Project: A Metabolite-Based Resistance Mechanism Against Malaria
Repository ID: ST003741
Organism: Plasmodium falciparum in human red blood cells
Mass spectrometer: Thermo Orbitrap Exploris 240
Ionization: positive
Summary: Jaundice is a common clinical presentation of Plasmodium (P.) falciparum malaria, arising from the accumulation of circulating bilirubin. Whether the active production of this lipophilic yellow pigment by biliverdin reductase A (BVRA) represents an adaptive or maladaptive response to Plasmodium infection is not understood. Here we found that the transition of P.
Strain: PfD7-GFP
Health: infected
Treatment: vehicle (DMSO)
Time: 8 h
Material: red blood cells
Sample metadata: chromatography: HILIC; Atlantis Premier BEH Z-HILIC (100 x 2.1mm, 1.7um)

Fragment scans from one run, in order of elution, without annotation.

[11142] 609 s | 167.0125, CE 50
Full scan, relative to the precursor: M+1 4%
(48.902, 23) | (58.898, 22) | (84.960, 100)

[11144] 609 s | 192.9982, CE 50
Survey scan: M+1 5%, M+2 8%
(44.565, 79) | (85.978, 100)

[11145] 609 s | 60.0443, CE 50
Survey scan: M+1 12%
(41.930, 1) | (42.034, 2) | (43.018, 31) | (60.044, 100)

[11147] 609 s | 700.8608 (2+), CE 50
(710.977, 100) | (1361.518, 89)

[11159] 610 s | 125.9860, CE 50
(44.216, 43) | (90.351, 46) | (108.045, 100)

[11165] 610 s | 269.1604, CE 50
(50.417, 90) | (74.158, 85) | (88.247, 85) | (105.937, 79) | (124.195, 90) | (131.450, 75) | (139.642, 100)

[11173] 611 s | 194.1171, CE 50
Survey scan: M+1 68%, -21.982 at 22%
(58.065, 22) | (105.000, 14) | (135.044, 100) | (194.118, 53)

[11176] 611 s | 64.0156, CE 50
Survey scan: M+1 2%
(56.992, 80) | (57.831, 83) | (61.370, 100)

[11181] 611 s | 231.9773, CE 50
(103.980, 84) | (224.824, 100)

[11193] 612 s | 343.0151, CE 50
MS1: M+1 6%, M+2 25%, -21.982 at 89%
(161.565, 88) | (228.974, 88) | (235.835, 81) | (282.000, 100)

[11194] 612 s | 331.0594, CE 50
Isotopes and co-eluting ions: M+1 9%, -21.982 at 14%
(58.146, 22) | (81.160, 22) | (88.402, 19) | (107.079, 22) | (177.025, 100)

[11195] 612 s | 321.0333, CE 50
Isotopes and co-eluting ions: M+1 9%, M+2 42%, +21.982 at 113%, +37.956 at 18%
(68.097, 33) | (81.967, 43) | (89.909, 38) | (105.028, 42) | (144.990, 100) | (160.986, 42) | (163.002, 49) | (173.063, 34)
